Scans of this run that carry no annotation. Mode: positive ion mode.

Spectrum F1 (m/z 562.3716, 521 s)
|#|Mass|Int.|
|---:|---:|---:|
|1|79.067|262|
|2|277.148|259|
|3|327.213|298|
|4|389.251|352|
|5|447.296|309|
|6|449.295|248|
|7|454.781|266|
|8|483.804|269|
|9|512.337|251|
|10|562.372|999|

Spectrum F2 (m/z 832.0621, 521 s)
|#|Mass|Int.|
|---:|---:|---:|
|1|175.134|55|
|2|186.127|59|
|3|260.158|42|
|4|363.201|54|
|5|447.290|64|
|6|563.369|43|
|7|679.467|52|
|8|794.508|45|
|9|830.528|120|
|10|832.057|999|

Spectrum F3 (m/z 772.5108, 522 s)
|#|Mass|Int.|
|---:|---:|---:|
|1|103.041|55|
|2|108.086|39|
|3|115.074|30|
|4|158.964|32|
|5|429.286|28|
|6|477.277|25|
|7|743.502|42|
|8|744.007|51|
|9|747.273|26|
|10|772.512|999|

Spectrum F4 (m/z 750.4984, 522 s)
|#|Mass|Int.|
|---:|---:|---:|
|1|117.092|45|
|2|331.211|27|
|3|433.235|25|
|4|447.297|30|
|5|688.451|25|
|6|722.001|40|
|7|747.485|30|
|8|747.827|37|
|9|748.156|56|
|10|750.500|999|

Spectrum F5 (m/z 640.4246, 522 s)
|#|Mass|Int.|
|---:|---:|---:|
|1|389.264|158|
|2|420.823|119|
|3|439.294|107|
|4|495.267|116|
|5|563.386|107|
|6|607.416|118|
|7|637.391|116|
|8|638.077|131|
|9|638.391|118|
|10|640.421|999|

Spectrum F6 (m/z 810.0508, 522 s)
|#|Mass|Int.|
|---:|---:|---:|
|1|101.074|27|
|2|117.096|28|
|3|175.133|43|
|4|244.164|32|
|5|564.341|48|
|6|652.372|33|
|7|787.024|40|
|8|807.565|70|
|9|808.520|52|
|10|810.049|999|

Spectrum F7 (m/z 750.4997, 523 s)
|#|Mass|Int.|
|---:|---:|---:|
|1|175.135|23|
|2|389.254|25|
|3|693.112|24|
|4|721.492|26|
|5|722.002|35|
|6|747.497|66|
|7|747.819|39|
|8|748.169|23|
|9|748.487|41|
|10|750.499|999|

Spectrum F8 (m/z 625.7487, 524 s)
|#|Mass|Int.|
|---:|---:|---:|
|1|447.290|203|
|2|462.292|129|
|3|527.310|154|
|4|566.376|135|
|5|567.318|127|
|6|622.035|212|
|7|623.037|434|
|8|623.389|194|
|9|624.048|232|
|10|625.745|999|

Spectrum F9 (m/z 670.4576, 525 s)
|#|Mass|Int.|
|---:|---:|---:|
|1|157.126|17|
|2|505.334|17|
|3|563.378|25|
|4|610.069|20|
|5|610.408|20|
|6|625.417|20|
|7|639.446|18|
|8|667.413|22|
|9|668.753|19|
|10|670.459|999|

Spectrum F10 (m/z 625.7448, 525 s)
|#|Mass|Int.|
|---:|---:|---:|
|1|118.094|128|
|2|240.919|195|
|3|505.327|115|
|4|539.301|115|
|5|570.720|187|
|6|577.714|116|
|7|622.038|331|
|8|623.027|468|
|9|624.136|179|
|10|625.743|999|

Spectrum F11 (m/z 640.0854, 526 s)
|#|Mass|Int.|
|---:|---:|---:|
|1|117.091|112|
|2|117.117|115|
|3|144.082|107|
|4|175.135|157|
|5|313.199|97|
|6|328.116|113|
|7|373.745|105|
|8|621.427|118|
|9|637.406|214|
|10|640.082|999|

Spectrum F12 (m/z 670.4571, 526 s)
|#|Mass|Int.|
|---:|---:|---:|
|1|103.042|20|
|2|117.092|25|
|3|186.127|28|
|4|505.335|24|
|5|563.372|27|
|6|610.746|28|
|7|615.073|26|
|8|667.413|26|
|9|668.410|21|
|10|670.457|999|

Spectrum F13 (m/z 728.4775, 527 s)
|#|Mass|Int.|
|---:|---:|---:|
|1|100.084|34|
|2|108.085|34|
|3|177.116|56|
|4|313.198|39|
|5|331.210|47|
|6|505.329|44|
|7|697.444|34|
|8|699.478|57|
|9|704.125|34|
|10|728.480|999|

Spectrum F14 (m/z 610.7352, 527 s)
|#|Mass|Int.|
|---:|---:|---:|
|1|133.085|136|
|2|144.075|105|
|3|255.062|68|
|4|389.257|71|
|5|393.208|68|
|6|407.190|82|
|7|447.293|73|
|8|537.333|77|
|9|609.047|70|
|10|610.732|999|

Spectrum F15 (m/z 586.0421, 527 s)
|#|Mass|Int.|
|---:|---:|---:|
|1|117.092|408|
|2|157.122|337|
|3|216.025|337|
|4|346.160|288|
|5|447.292|352|
|6|461.287|434|
|7|483.313|269|
|8|505.832|310|
|9|566.718|266|
|10|586.041|999|

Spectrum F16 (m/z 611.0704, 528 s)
|#|Mass|Int.|
|---:|---:|---:|
|1|151.088|51|
|2|389.253|78|
|3|390.258|67|
|4|440.263|51|
|5|487.331|52|
|6|526.819|50|
|7|556.354|64|
|8|604.425|63|
|9|609.393|65|
|10|611.068|999|

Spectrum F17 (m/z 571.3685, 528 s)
|#|Mass|Int.|
|---:|---:|---:|
|1|233.186|284|
|2|300.887|166|
|3|327.221|203|
|4|340.885|171|
|5|354.889|179|
|6|374.830|179|
|7|437.192|177|
|8|449.238|171|
|9|537.339|179|
|10|571.366|999|

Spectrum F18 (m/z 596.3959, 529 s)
|#|Mass|Int.|
|---:|---:|---:|
|1|117.091|215|
|2|124.081|97|
|3|363.203|103|
|4|403.217|101|
|5|447.293|104|
|6|506.339|100|
|7|567.333|93|
|8|571.723|96|
|9|593.361|116|
|10|596.392|999|

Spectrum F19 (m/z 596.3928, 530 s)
|#|Mass|Int.|
|---:|---:|---:|
|1|177.114|106|
|2|233.186|75|
|3|317.197|74|
|4|387.243|76|
|5|400.272|74|
|6|447.296|83|
|7|505.337|106|
|8|592.394|79|
|9|593.692|86|
|10|596.393|999|

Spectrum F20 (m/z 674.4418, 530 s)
|#|Mass|Int.|
|---:|---:|---:|
|1|542.321|57|
|2|614.748|105|
|3|615.078|102|
|4|615.420|56|
|5|670.961|143|
|6|671.461|162|
|7|671.738|69|
|8|671.950|99|
|9|672.086|56|
|10|674.440|999|

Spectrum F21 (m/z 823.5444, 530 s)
|#|Mass|Int.|
|---:|---:|---:|
|1|133.097|39|
|2|214.028|31|
|3|371.243|38|
|4|389.253|36|
|5|637.381|37|
|6|695.421|33|
|7|753.457|40|
|8|769.717|35|
|9|795.054|37|
|10|823.543|999|

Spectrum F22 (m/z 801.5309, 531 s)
|#|Mass|Int.|
|---:|---:|---:|
|1|117.094|37|
|2|175.134|30|
|3|208.133|24|
|4|361.179|43|
|5|375.232|43|
|6|389.249|57|
|7|679.471|23|
|8|709.435|24|
|9|741.824|31|
|10|801.528|999|

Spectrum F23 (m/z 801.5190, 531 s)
|#|Mass|Int.|
|---:|---:|---:|
|1|117.090|61|
|2|175.132|32|
|3|233.175|28|
|4|447.293|28|
|5|449.107|24|
|6|491.283|24|
|7|767.464|24|
|8|773.013|32|
|9|797.504|33|
|10|801.517|999|

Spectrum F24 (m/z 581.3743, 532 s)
|#|Mass|Int.|
|---:|---:|---:|
|1|87.064|98|
|2|133.086|129|
|3|184.886|87|
|4|330.884|80|
|5|331.179|91|
|6|331.213|98|
|7|389.249|79|
|8|421.233|118|
|9|579.342|318|
|10|581.374|999|

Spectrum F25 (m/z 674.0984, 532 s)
|#|Mass|Int.|
|---:|---:|---:|
|1|455.241|164|
|2|475.312|135|
|3|614.742|230|
|4|615.075|335|
|5|615.408|237|
|6|621.410|153|
|7|670.444|147|
|8|670.952|450|
|9|671.452|529|
|10|674.100|999|

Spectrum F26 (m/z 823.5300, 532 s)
|#|Mass|Int.|
|---:|---:|---:|
|1|117.090|108|
|2|150.020|59|
|3|157.123|139|
|4|186.121|107|
|5|195.122|53|
|6|347.168|54|
|7|447.291|65|
|8|667.420|87|
|9|819.498|57|
|10|823.534|999|

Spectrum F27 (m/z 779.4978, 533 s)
|#|Mass|Int.|
|---:|---:|---:|
|1|117.090|18|
|2|175.134|18|
|3|233.166|28|
|4|375.192|25|
|5|549.314|19|
|6|722.135|19|
|7|722.796|27|
|8|750.503|20|
|9|750.997|26|
|10|779.495|999|

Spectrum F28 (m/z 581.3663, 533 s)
|#|Mass|Int.|
|---:|---:|---:|
|1|79.066|178|
|2|108.083|156|
|3|117.095|159|
|4|377.210|163|
|5|437.280|148|
|6|447.280|161|
|7|541.324|150|
|8|555.853|150|
|9|579.342|261|
|10|581.367|999|

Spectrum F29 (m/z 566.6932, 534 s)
|#|Mass|Int.|
|---:|---:|---:|
|1|90.977|114|
|2|134.083|147|
|3|158.965|128|
|4|226.946|139|
|5|240.914|114|
|6|389.235|133|
|7|447.281|113|
|8|493.295|136|
|9|564.378|150|
|10|566.688|999|

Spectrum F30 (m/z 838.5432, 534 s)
|#|Mass|Int.|
|---:|---:|---:|
|1|99.076|47|
|2|117.089|64|
|3|151.086|34|
|4|157.119|52|
|5|158.961|48|
|6|467.295|37|
|7|505.322|40|
|8|563.374|40|
|9|579.349|35|
|10|838.542|999|

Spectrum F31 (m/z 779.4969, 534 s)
|#|Mass|Int.|
|---:|---:|---:|
|1|117.086|28|
|2|175.127|47|
|3|186.121|34|
|4|219.162|29|
|5|299.146|25|
|6|375.195|25|
|7|616.743|24|
|8|722.469|36|
|9|750.495|32|
|10|779.497|999|

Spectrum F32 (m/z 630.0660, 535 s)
|#|Mass|Int.|
|---:|---:|---:|
|1|117.088|159|
|2|184.886|91|
|3|389.220|146|
|4|447.756|103|
|5|563.364|99|
|6|605.714|87|
|7|606.392|94|
|8|627.710|152|
|9|628.374|115|
|10|630.065|999|

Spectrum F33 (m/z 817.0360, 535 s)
|#|Mass|Int.|
|---:|---:|---:|
|1|87.045|32|
|2|115.075|37|
|3|117.088|49|
|4|195.129|27|
|5|313.191|29|
|6|390.264|28|
|7|547.305|26|
|8|681.436|35|
|9|740.482|30|
|10|817.037|999|

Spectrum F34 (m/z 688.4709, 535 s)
|#|Mass|Int.|
|---:|---:|---:|
|1|99.078|352|
|2|117.089|537|
|3|175.128|407|
|4|313.189|412|
|5|331.199|426|
|6|389.244|686|
|7|447.282|999|
|8|505.324|488|
|9|563.367|499|
|10|645.072|321|

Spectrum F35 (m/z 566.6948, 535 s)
|#|Mass|Int.|
|---:|---:|---:|
|1|77.088|150|
|2|90.971|150|
|3|226.944|328|
|4|240.913|180|
|5|260.832|148|
|6|389.242|231|
|7|447.275|159|
|8|504.310|144|
|9|533.306|174|
|10|566.692|999|

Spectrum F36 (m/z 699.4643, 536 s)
|#|Mass|Int.|
|---:|---:|---:|
|1|117.090|27|
|2|157.100|13|
|3|157.118|12|
|4|158.962|11|
|5|175.130|13|
|6|389.240|24|
|7|447.288|15|
|8|563.367|18|
|9|621.403|12|
|10|699.464|999|

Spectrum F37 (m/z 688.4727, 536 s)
|#|Mass|Int.|
|---:|---:|---:|
|1|99.080|281|
|2|175.128|340|
|3|233.172|367|
|4|331.203|567|
|5|389.244|830|
|6|447.283|309|
|7|505.321|999|
|8|563.363|646|
|9|621.407|588|
|10|679.444|555|

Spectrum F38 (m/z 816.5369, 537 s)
|#|Mass|Int.|
|---:|---:|---:|
|1|87.045|37|
|2|90.062|37|
|3|103.037|33|
|4|108.083|36|
|5|367.331|32|
|6|389.246|39|
|7|391.218|36|
|8|739.474|38|
|9|813.483|37|
|10|816.533|999|

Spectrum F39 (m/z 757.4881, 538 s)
|#|Mass|Int.|
|---:|---:|---:|
|1|117.088|61|
|2|175.132|43|
|3|186.119|37|
|4|291.211|34|
|5|389.237|52|
|6|698.135|35|
|7|728.485|76|
|8|728.990|42|
|9|755.452|47|
|10|757.488|999|

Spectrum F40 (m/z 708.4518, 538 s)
|#|Mass|Int.|
|---:|---:|---:|
|1|133.085|165|
|2|367.321|130|
|3|411.236|118|
|4|491.311|114|
|5|648.756|130|
|6|649.421|121|
|7|653.425|114|
|8|706.449|169|
|9|706.949|112|
|10|708.452|999|

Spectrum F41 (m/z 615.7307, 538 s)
|#|Mass|Int.|
|---:|---:|---:|
|1|87.041|47|
|2|233.166|36|
|3|329.238|999|
|4|330.241|308|
|5|331.246|36|
|6|335.215|43|
|7|343.196|42|
|8|349.187|47|
|9|613.429|96|
|10|615.729|234|

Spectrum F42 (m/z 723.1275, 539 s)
|#|Mass|Int.|
|---:|---:|---:|
|1|133.082|370|
|2|542.837|307|
|3|663.771|507|
|4|664.421|358|
|5|668.100|409|
|6|720.469|316|
|7|720.982|328|
|8|721.117|325|
|9|721.481|656|
|10|723.123|999|

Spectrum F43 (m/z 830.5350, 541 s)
|#|Mass|Int.|
|---:|---:|---:|
|1|157.101|31|
|2|389.244|56|
|3|419.224|49|
|4|709.438|30|
|5|771.155|56|
|6|775.832|30|
|7|786.839|33|
|8|802.055|26|
|9|825.504|29|
|10|830.536|999|

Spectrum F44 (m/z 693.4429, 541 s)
|#|Mass|Int.|
|---:|---:|---:|
|1|133.086|74|
|2|146.091|79|
|3|175.129|88|
|4|315.185|94|
|5|425.265|104|
|6|440.262|81|
|7|595.360|83|
|8|634.080|155|
|9|691.455|74|
|10|693.439|999|

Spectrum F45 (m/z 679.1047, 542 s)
|#|Mass|Int.|
|---:|---:|---:|
|1|133.085|91|
|2|144.075|65|
|3|351.250|62|
|4|469.796|57|
|5|484.293|64|
|6|619.403|103|
|7|665.418|60|
|8|676.427|71|
|9|676.457|70|
|10|679.101|999|

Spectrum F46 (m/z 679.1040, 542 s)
|#|Mass|Int.|
|---:|---:|---:|
|1|101.099|66|
|2|133.086|55|
|3|144.074|57|
|4|177.112|59|
|5|375.216|50|
|6|435.249|59|
|7|437.230|80|
|8|454.271|50|
|9|479.270|49|
|10|679.103|999|

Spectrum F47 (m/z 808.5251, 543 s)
|#|Mass|Int.|
|---:|---:|---:|
|1|117.088|26|
|2|179.101|35|
|3|433.233|28|
|4|447.281|29|
|5|563.379|38|
|6|665.395|28|
|7|723.435|32|
|8|779.522|27|
|9|786.844|22|
|10|808.525|999|

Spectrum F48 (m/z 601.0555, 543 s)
|#|Mass|Int.|
|---:|---:|---:|
|1|87.043|88|
|2|87.073|55|
|3|117.091|71|
|4|331.208|83|
|5|389.249|68|
|6|410.238|56|
|7|429.273|57|
|8|433.273|55|
|9|447.284|109|
|10|601.054|999|

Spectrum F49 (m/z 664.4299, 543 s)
|#|Mass|Int.|
|---:|---:|---:|
|1|117.090|57|
|2|133.081|58|
|3|407.183|65|
|4|447.278|64|
|5|463.273|54|
|6|505.321|62|
|7|609.732|65|
|8|661.745|81|
|9|662.417|76|
|10|664.426|999|

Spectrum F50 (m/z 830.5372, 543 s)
|#|Mass|Int.|
|---:|---:|---:|
|1|115.074|62|
|2|159.133|53|
|3|175.131|103|
|4|419.216|51|
|5|447.290|75|
|6|693.108|53|
|7|771.504|65|
|8|771.843|56|
|9|801.519|65|
|10|830.537|999|

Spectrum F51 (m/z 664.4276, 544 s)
|#|Mass|Int.|
|---:|---:|---:|
|1|173.076|52|
|2|175.132|61|
|3|233.174|51|
|4|363.151|46|
|5|363.188|64|
|6|367.215|49|
|7|419.260|73|
|8|609.395|49|
|9|661.746|98|
|10|664.427|999|

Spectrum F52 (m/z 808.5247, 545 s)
|#|Mass|Int.|
|---:|---:|---:|
|1|103.039|41|
|2|108.084|49|
|3|153.078|28|
|4|175.133|29|
|5|433.237|27|
|6|563.348|29|
|7|603.391|29|
|8|779.523|61|
|9|801.568|34|
|10|808.523|999|

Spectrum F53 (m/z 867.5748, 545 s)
|#|Mass|Int.|
|---:|---:|---:|
|1|144.070|26|
|2|195.152|27|
|3|505.327|30|
|4|563.367|28|
|5|667.405|26|
|6|679.477|30|
|7|680.440|27|
|8|842.559|29|
|9|865.568|47|
|10|867.574|999|

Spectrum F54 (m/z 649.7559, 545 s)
|#|Mass|Int.|
|---:|---:|---:|
|1|87.042|56|
|2|108.080|62|
|3|117.088|69|
|4|380.233|51|
|5|393.201|49|
|6|468.286|67|
|7|556.842|51|
|8|586.370|51|
|9|647.063|59|
|10|649.751|999|

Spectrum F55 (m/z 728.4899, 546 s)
|#|Mass|Int.|
|---:|---:|---:|
|1|115.075|17|
|2|117.090|47|
|3|157.123|17|
|4|175.128|22|
|5|389.241|37|
|6|447.288|25|
|7|505.324|14|
|8|563.367|23|
|9|725.452|15|
|10|728.489|999|

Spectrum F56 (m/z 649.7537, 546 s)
|#|Mass|Int.|
|---:|---:|---:|
|1|89.060|42|
|2|177.109|51|
|3|349.181|48|
|4|371.240|41|
|5|404.249|45|
|6|447.283|41|
|7|541.337|41|
|8|567.331|57|
|9|648.244|49|
|10|649.753|999|

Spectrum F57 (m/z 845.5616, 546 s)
|#|Mass|Int.|
|---:|---:|---:|
|1|177.116|44|
|2|331.206|28|
|3|449.270|28|
|4|507.311|30|
|5|563.362|26|
|6|565.342|30|
|7|622.420|27|
|8|787.166|30|
|9|841.901|32|
|10|845.561|999|

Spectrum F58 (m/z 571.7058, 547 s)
|#|Mass|Int.|
|---:|---:|---:|
|1|87.042|90|
|2|117.090|205|
|3|133.087|100|
|4|184.887|107|
|5|389.247|105|
|6|431.187|115|
|7|447.290|113|
|8|503.313|104|
|9|565.343|116|
|10|571.703|999|

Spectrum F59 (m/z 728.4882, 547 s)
|#|Mass|Int.|
|---:|---:|---:|
|1|115.078|10|
|2|175.131|10|
|3|389.249|13|
|4|447.290|15|
|5|505.327|13|
|6|563.368|25|
|7|679.448|10|
|8|726.107|10|
|9|726.773|9|
|10|728.488|999|

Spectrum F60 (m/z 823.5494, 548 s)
|#|Mass|Int.|
|---:|---:|---:|
|1|186.120|22|
|2|463.277|20|
|3|505.323|30|
|4|637.407|22|
|5|719.477|19|
|6|786.504|19|
|7|820.517|60|
|8|820.853|37|
|9|821.193|21|
|10|823.547|999|

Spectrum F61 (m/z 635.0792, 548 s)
|#|Mass|Int.|
|---:|---:|---:|
|1|157.123|44|
|2|177.109|45|
|3|377.216|47|
|4|389.245|46|
|5|454.284|43|
|6|509.285|51|
|7|612.398|45|
|8|632.136|44|
|9|632.394|74|
|10|635.077|999|

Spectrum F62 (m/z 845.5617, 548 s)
|#|Mass|Int.|
|---:|---:|---:|
|1|103.038|42|
|2|117.091|37|
|3|157.120|37|
|4|621.403|30|
|5|623.397|48|
|6|797.517|62|
|7|802.820|29|
|8|842.257|43|
|9|842.567|31|
|10|845.559|999|

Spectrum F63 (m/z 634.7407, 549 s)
|#|Mass|Int.|
|---:|---:|---:|
|1|102.065|49|
|2|329.238|39|
|3|389.244|46|
|4|409.267|40|
|5|631.898|36|
|6|632.388|57|
|7|632.638|43|
|8|632.774|36|
|9|632.894|46|
|10|634.739|999|

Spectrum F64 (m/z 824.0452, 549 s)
|#|Mass|Int.|
|---:|---:|---:|
|1|206.138|26|
|2|313.190|27|
|3|447.286|41|
|4|679.446|29|
|5|820.189|46|
|6|820.517|56|
|7|820.848|47|
|8|821.179|51|
|9|822.296|28|
|10|824.045|999|

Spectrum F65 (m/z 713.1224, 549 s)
|#|Mass|Int.|
|---:|---:|---:|
|1|89.056|43|
|2|133.083|51|
|3|389.231|61|
|4|421.236|42|
|5|447.282|44|
|6|481.251|40|
|7|654.096|57|
|8|710.764|42|
|9|711.417|94|
|10|713.122|999|

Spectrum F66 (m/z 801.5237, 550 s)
|#|Mass|Int.|
|---:|---:|---:|
|1|87.041|17|
|2|117.087|22|
|3|186.122|28|
|4|389.246|18|
|5|419.249|17|
|6|505.326|21|
|7|533.331|16|
|8|535.329|15|
|9|593.367|22|
|10|801.522|999|

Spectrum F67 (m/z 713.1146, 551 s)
|#|Mass|Int.|
|---:|---:|---:|
|1|393.201|54|
|2|454.268|36|
|3|526.825|37|
|4|563.360|34|
|5|653.418|51|
|6|653.749|62|
|7|658.094|36|
|8|679.447|36|
|9|711.410|40|
|10|713.115|999|

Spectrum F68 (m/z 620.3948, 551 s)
|#|Mass|Int.|
|---:|---:|---:|
|1|115.074|93|
|2|117.089|73|
|3|118.090|60|
|4|393.969|63|
|5|413.968|65|
|6|477.976|108|
|7|539.993|148|
|8|551.329|58|
|9|558.005|90|
|10|620.390|999|

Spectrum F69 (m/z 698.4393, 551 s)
|#|Mass|Int.|
|---:|---:|---:|
|1|115.077|40|
|2|117.087|37|
|3|151.078|34|
|4|381.223|45|
|5|391.226|43|
|6|453.288|35|
|7|639.080|35|
|8|694.443|40|
|9|695.763|39|
|10|698.439|999|

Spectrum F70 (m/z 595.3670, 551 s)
|#|Mass|Int.|
|---:|---:|---:|
|1|115.070|184|
|2|166.093|194|
|3|175.127|170|
|4|177.110|170|
|5|303.169|174|
|6|309.170|149|
|7|357.218|162|
|8|359.198|149|
|9|505.310|149|
|10|595.367|999|

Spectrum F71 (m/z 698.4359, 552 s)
|#|Mass|Int.|
|---:|---:|---:|
|1|133.078|37|
|2|177.108|36|
|3|191.118|33|
|4|349.169|34|
|5|363.197|38|
|6|395.230|39|
|7|476.792|32|
|8|549.807|34|
|9|695.410|31|
|10|698.434|999|

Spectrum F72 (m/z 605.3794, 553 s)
|#|Mass|Int.|
|---:|---:|---:|
|1|133.082|54|
|2|175.128|77|
|3|343.205|62|
|4|377.205|64|
|5|380.241|68|
|6|403.243|51|
|7|447.278|58|
|8|490.286|52|
|9|537.308|71|
|10|605.375|999|

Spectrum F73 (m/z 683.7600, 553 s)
|#|Mass|Int.|
|---:|---:|---:|
|1|133.084|46|
|2|309.170|28|
|3|446.254|27|
|4|469.263|26|
|5|477.282|27|
|6|479.263|32|
|7|624.060|28|
|8|681.076|39|
|9|681.406|71|
|10|683.757|999|

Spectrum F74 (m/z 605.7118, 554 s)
|#|Mass|Int.|
|---:|---:|---:|
|1|99.076|33|
|2|108.082|66|
|3|115.072|34|
|4|117.087|35|
|5|371.229|43|
|6|389.239|33|
|7|447.270|39|
|8|505.311|44|
|9|563.357|33|
|10|605.710|999|

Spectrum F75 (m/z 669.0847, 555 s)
|#|Mass|Int.|
|---:|---:|---:|
|1|133.081|53|
|2|345.199|31|
|3|405.228|39|
|4|483.301|30|
|5|512.302|29|
|6|563.352|61|
|7|567.325|34|
|8|666.387|50|
|9|667.387|38|
|10|669.085|999|

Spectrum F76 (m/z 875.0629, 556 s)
|#|Mass|Int.|
|---:|---:|---:|
|1|117.089|27|
|2|175.130|26|
|3|233.166|39|
|4|333.189|23|
|5|449.269|23|
|6|563.351|22|
|7|621.411|24|
|8|855.539|27|
|9|873.541|58|
|10|875.063|999|

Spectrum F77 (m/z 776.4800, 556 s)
|#|Mass|Int.|
|---:|---:|---:|
|1|133.083|74|
|2|166.090|66|
|3|433.261|75|
|4|459.277|74|
|5|563.354|76|
|6|607.373|74|
|7|621.401|86|
|8|716.786|77|
|9|721.772|68|
|10|776.480|999|

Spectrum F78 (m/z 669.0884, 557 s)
|#|Mass|Int.|
|---:|---:|---:|
|1|117.089|39|
|2|166.091|31|
|3|366.718|29|
|4|389.245|25|
|5|391.220|29|
|6|418.235|29|
|7|432.256|27|
|8|469.785|28|
|9|667.390|32|
|10|669.089|999|

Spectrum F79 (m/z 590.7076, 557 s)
|#|Mass|Int.|
|---:|---:|---:|
|1|184.881|44|
|2|186.122|42|
|3|313.189|85|
|4|333.179|47|
|5|347.199|45|
|6|391.217|45|
|7|447.278|42|
|8|491.302|51|
|9|588.099|50|
|10|590.706|999|

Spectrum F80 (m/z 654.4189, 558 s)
|#|Mass|Int.|
|---:|---:|---:|
|1|89.057|26|
|2|115.074|59|
|3|347.197|31|
|4|389.237|23|
|5|395.246|25|
|6|439.265|25|
|7|447.275|25|
|8|491.307|26|
|9|533.327|23|
|10|654.417|999|

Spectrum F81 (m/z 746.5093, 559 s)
|#|Mass|Int.|
|---:|---:|---:|
|1|117.089|507|
|2|175.129|346|
|3|313.193|414|
|4|389.241|936|
|5|447.281|999|
|6|505.322|753|
|7|563.361|719|
|8|621.401|695|
|9|679.445|568|
|10|737.478|292|

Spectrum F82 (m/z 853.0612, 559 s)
|#|Mass|Int.|
|---:|---:|---:|
|1|233.166|22|
|2|302.192|21|
|3|447.290|20|
|4|563.359|28|
|5|579.346|20|
|6|621.403|25|
|7|622.411|16|
|8|637.403|23|
|9|851.506|20|
|10|853.060|999|

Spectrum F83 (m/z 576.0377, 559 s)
|#|Mass|Int.|
|---:|---:|---:|
|1|108.086|49|
|2|327.221|54|
|3|331.201|47|
|4|347.202|51|
|5|373.225|52|
|6|389.240|47|
|7|447.283|50|
|8|449.264|45|
|9|475.293|74|
|10|576.034|999|

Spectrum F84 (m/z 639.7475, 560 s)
|#|Mass|Int.|
|---:|---:|---:|
|1|117.087|24|
|2|425.256|30|
|3|433.263|26|
|4|438.279|26|
|5|447.286|35|
|6|482.818|26|
|7|512.319|28|
|8|637.175|33|
|9|637.391|29|
|10|639.746|999|

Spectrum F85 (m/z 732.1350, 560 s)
|#|Mass|Int.|
|---:|---:|---:|
|1|108.088|26|
|2|144.075|25|
|3|175.130|33|
|4|403.239|25|
|5|678.433|35|
|6|727.430|26|
|7|728.992|35|
|8|729.795|25|
|9|729.978|25|
|10|732.135|999|

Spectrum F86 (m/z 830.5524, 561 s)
|#|Mass|Int.|
|---:|---:|---:|
|1|147.098|17|
|2|175.130|22|
|3|234.175|19|
|4|447.289|28|
|5|535.336|17|
|6|651.413|16|
|7|710.461|24|
|8|767.503|17|
|9|810.537|18|
|10|830.553|999|

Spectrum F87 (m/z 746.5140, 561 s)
|#|Mass|Int.|
|---:|---:|---:|
|1|115.074|444|
|2|117.089|493|
|3|157.122|430|
|4|389.247|999|
|5|447.287|879|
|6|505.323|640|
|7|563.365|625|
|8|621.406|567|
|9|679.441|633|
|10|703.130|439|

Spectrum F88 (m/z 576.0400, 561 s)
|#|Mass|Int.|
|---:|---:|---:|
|1|115.071|128|
|2|117.090|122|
|3|313.194|108|
|4|333.188|112|
|5|373.224|124|
|6|389.253|110|
|7|433.235|111|
|8|447.285|241|
|9|505.321|153|
|10|576.040|999|

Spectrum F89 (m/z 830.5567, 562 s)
|#|Mass|Int.|
|---:|---:|---:|
|1|117.087|19|
|2|233.174|14|
|3|235.156|15|
|4|389.249|21|
|5|447.288|32|
|6|651.422|17|
|7|810.180|27|
|8|825.537|21|
|9|826.535|18|
|10|830.556|999|

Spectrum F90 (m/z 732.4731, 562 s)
|#|Mass|Int.|
|---:|---:|---:|
|1|232.130|46|
|2|301.170|29|
|3|505.323|36|
|4|555.346|25|
|5|672.769|29|
|6|722.524|26|
|7|727.488|27|
|8|729.455|34|
|9|729.777|27|
|10|732.473|999|

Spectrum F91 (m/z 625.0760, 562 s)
|#|Mass|Int.|
|---:|---:|---:|
|1|99.079|37|
|2|347.195|32|
|3|389.244|28|
|4|402.226|28|
|5|433.283|30|
|6|563.365|33|
|7|622.022|155|
|8|623.022|67|
|9|623.366|55|
|10|625.073|999|

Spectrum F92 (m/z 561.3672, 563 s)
|#|Mass|Int.|
|---:|---:|---:|
|1|100.894|80|
|2|184.888|130|
|3|240.911|129|
|4|287.161|131|
|5|314.218|87|
|6|347.199|86|
|7|389.245|147|
|8|438.761|82|
|9|550.473|82|
|10|561.364|999|

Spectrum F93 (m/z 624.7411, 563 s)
|#|Mass|Int.|
|---:|---:|---:|
|1|424.269|30|
|2|447.285|42|
|3|455.984|36|
|4|477.982|50|
|5|505.335|32|
|6|539.999|59|
|7|621.408|38|
|8|622.023|453|
|9|623.025|116|
|10|624.741|999|

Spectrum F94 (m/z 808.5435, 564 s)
|#|Mass|Int.|
|---:|---:|---:|
|1|117.089|18|
|2|157.120|20|
|3|233.171|15|
|4|447.291|14|
|5|505.323|14|
|6|563.368|17|
|7|723.484|12|
|8|739.469|12|
|9|751.162|16|
|10|808.544|999|

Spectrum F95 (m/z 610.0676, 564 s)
|#|Mass|Int.|
|---:|---:|---:|
|1|108.084|42|
|2|380.736|42|
|3|389.247|52|
|4|390.248|48|
|5|429.276|44|
|6|504.328|49|
|7|563.374|49|
|8|607.391|50|
|9|608.049|40|
|10|610.065|999|

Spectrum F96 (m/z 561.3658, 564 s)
|#|Mass|Int.|
|---:|---:|---:|
|1|115.100|150|
|2|136.076|120|
|3|158.963|166|
|4|240.915|159|
|5|389.258|197|
|6|411.226|138|
|7|504.333|127|
|8|505.328|169|
|9|559.376|173|
|10|561.368|999|

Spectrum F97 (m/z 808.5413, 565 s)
|#|Mass|Int.|
|---:|---:|---:|
|1|117.089|26|
|2|157.123|14|
|3|317.189|13|
|4|433.274|13|
|5|491.318|14|
|6|505.328|12|
|7|607.395|14|
|8|763.463|15|
|9|806.807|17|
|10|808.543|999|

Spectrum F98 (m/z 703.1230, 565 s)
|#|Mass|Int.|
|---:|---:|---:|
|1|133.086|23|
|2|157.121|23|
|3|177.111|16|
|4|233.168|19|
|5|323.189|16|
|6|419.267|16|
|7|454.278|20|
|8|505.320|20|
|9|701.412|16|
|10|703.122|999|

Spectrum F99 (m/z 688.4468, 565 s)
|#|Mass|Int.|
|---:|---:|---:|
|1|89.059|28|
|2|333.182|26|
|3|361.216|25|
|4|391.221|29|
|5|432.262|22|
|6|439.269|22|
|7|593.375|21|
|8|685.434|25|
|9|686.438|23|
|10|688.447|999|

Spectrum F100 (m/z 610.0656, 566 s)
|#|Mass|Int.|
|---:|---:|---:|
|1|333.190|30|
|2|375.233|33|
|3|391.227|40|
|4|435.249|31|
|5|447.288|50|
|6|491.309|34|
|7|506.329|36|
|8|507.304|37|
|9|563.368|43|
|10|610.064|999|

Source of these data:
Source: Mus musculus
Mass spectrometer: maXis
This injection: material: feces; treatment stage: Treatment; method: C18 reverse phase, positive ESI LC-MS/MS; time: day of treatment: d1; treatment: pHMO in drinking water
